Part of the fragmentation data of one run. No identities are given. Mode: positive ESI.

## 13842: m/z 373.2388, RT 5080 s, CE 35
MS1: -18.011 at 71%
355.384/100
356.004/36
277.059/28
279.337/14
172.830/13
357.140/10
354.699/10
144.997/8
239.087/6
329.193/5
161.147/5
227.807/5
315.301/5
224.944/4
324.200/4
185.032/3
206.919/2
119.069/2

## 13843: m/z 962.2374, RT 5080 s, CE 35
931.771/100
325.134/65
916.044/52
944.209/42
864.760/29
509.619/27

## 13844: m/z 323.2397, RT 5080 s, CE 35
308.348/100
305.312/94
287.151/57
247.171/45
185.106/41
263.089/41
227.185/35
225.200/33
203.191/33
169.034/31
239.082/27
129.118/27
157.063/27
118.947/24
285.188/21
209.197/21
170.938/20
108.886/20
147.061/20
121.080/20
251.108/19
145.054/19

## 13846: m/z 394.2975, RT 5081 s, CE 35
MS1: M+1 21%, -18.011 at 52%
341.191/100
287.038/35
376.303/32
377.283/30
249.119/27
278.332/20
349.369/18
263.887/16
173.202/15
353.130/12
363.036/12
185.038/11
240.976/10
269.097/9
186.846/8
344.890/8
348.418/7
192.871/7
150.840/6
271.018/5
197.100/5
349.979/5

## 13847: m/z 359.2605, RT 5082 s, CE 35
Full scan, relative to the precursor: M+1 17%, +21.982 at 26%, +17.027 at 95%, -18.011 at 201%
341.291/100
251.231/22
265.285/10
328.064/3
247.116/2
187.014/2
323.139/2
233.142/2
261.081/1
218.149/1
257.242/1
343.127/1
327.107/1
204.850/1
145.007/1

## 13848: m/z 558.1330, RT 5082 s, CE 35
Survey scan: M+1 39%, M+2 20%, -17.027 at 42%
520.756/100
540.208/93
290.083/92
514.570/74
394.222/61
363.661/51
411.185/48
397.405/47
512.675/47
405.981/41
549.652/40
295.221/36
504.348/35
403.240/35
373.319/30
455.406/29
320.949/28
522.401/28
527.542/28
495.461/26
541.257/26
530.463/23

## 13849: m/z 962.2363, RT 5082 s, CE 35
714.054/100
577.511/90
918.834/84
479.074/58
857.643/33
578.387/25

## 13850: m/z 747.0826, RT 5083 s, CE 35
729.018/100
494.703/55
254.015/46
517.422/42
687.828/38
684.233/34
337.328/33
728.333/28
700.356/27
491.315/22
397.477/22
467.495/22
698.440/19
663.223/19
398.391/11
685.672/10
673.651/10

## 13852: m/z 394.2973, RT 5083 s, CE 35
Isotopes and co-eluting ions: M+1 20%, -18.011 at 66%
341.265/100
376.365/50
359.061/45
271.034/28
345.175/12
353.055/11
323.398/11
377.330/11
270.039/10
257.214/10
322.303/9
375.226/9
207.130/8
135.003/8
307.860/7
173.066/6
390.001/5
340.387/5
268.152/5
221.237/5
233.037/4
294.992/3

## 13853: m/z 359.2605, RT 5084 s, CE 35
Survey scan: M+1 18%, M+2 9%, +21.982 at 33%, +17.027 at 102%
341.237/100
247.150/5
323.299/4
264.833/3
313.166/3
228.205/2
350.287/1

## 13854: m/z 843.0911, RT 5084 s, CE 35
824.454/100
455.969/62
834.645/59
565.465/57
821.375/52
512.114/44
813.253/34
613.742/24
352.295/20
807.124/19
755.271/16
827.460/15
816.965/12
770.864/11
620.585/9

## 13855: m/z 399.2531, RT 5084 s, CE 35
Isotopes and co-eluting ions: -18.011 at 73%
381.227/100
311.150/59
269.179/22
283.326/19
339.172/10
390.371/9
341.111/7
363.334/7
277.334/6
257.040/6
285.260/6
269.910/6
297.181/5
268.132/5
327.255/5
301.245/5
308.911/5
313.078/4
255.152/4
169.159/4
125.043/4
156.904/4

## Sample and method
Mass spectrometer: LTQ-FT (Thermo Fisher Scientific)
Sample: blank or medium control
Study: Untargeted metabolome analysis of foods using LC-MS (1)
